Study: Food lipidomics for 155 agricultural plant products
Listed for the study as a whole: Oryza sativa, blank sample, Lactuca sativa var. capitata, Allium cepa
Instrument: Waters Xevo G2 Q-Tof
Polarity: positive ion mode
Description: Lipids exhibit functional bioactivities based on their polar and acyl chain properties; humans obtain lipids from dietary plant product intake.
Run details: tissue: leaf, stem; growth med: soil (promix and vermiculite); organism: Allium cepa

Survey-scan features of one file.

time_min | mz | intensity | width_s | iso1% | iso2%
1.22 | 118.084 | 6.6e2 | 1 | - | -
1.22 | 552.998 | 3.7e2 | 3 | - | -
1.23 | 353.267 | 3.2e2 | 4 | - | -
1.23 | 200.201 | 9.3e2 | 7 | - | -
1.23 | 269.206 | 3.5e2 | 4 | - | -
1.23 | 599.412 | 3.4e2 | 4 | - | -
1.23 | 235.048 | 1.3e3 | 3 | - | -
1.23 | 326.152 | 8.0e2 | 2 | - | -
1.23 | 170.130 | 7.2e2 | 6 | - | -
1.23 | 519.030 | 4.3e2 | 3 | - | -
1.24 | 311.111 | 9.1e2 | 3 | - | -
1.24 | 144.980 | 8.3e2 | 7 | - | -
1.24 | 304.285 | 3.1e2 | 2 | - | -
1.24 | 211.110 | 5.5e2 | 2 | - | -
1.24 | 237.041 | 4.7e2 | 2 | - | -
1.25 | 331.103 | 8.9e2 | 6 | - | -
1.25 | 207.052 | 6.5e2 | 3 | - | -
1.25 | 187.135 | 5.9e2 | 6 | - | -
1.25 | 340.159 | 3.9e2 | 2 | - | -
1.25 | 235.045 | 1.6e3 | 5 | - | -
1.25 | 519.322 | 7.7e2 | 2 | - | -
1.25 | 383.254 | 5.1e2 | 2 | - | -
1.25 | 391.278 | 4.6e2 | 2 | - | -
1.25 | 129.042 | 3.0e2 | 3 | - | -
1.26 | 311.116 | 1.0e3 | 5 | - | -
1.26 | 209.082 | 7.2e2 | 5 | - | -
1.26 | 265.147 | 3.7e2 | 2 | - | -
1.26 | 302.989 | 3.7e2 | 1 | - | -
1.26 | 280.163 | 3.4e2 | 1 | - | -
1.26 | 147.927 | 5.3e2 | 3 | - | -
1.26 | 327.236 | 4.4e2 | 2 | - | -
1.26 | 315.271 | 4.0e2 | 4 | - | -
1.26 | 205.087 | 9.6e2 | 6 | - | -
1.26 | 318.290 | 4.8e2 | 2 | - | -
1.26 | 146.981 | 3.3e2 | 5 | - | -
1.26 | 199.170 | 2.7e2 | 4 | - | -
1.26 | 695.404 | 2.6e2 | 3 | - | -
1.27 | 188.958 | 8.8e2 | 7 | - | -
1.27 | 300.991 | 8.2e2 | 4 | 14 | -
1.27 | 203.055 | 6.6e2 | 2 | - | -
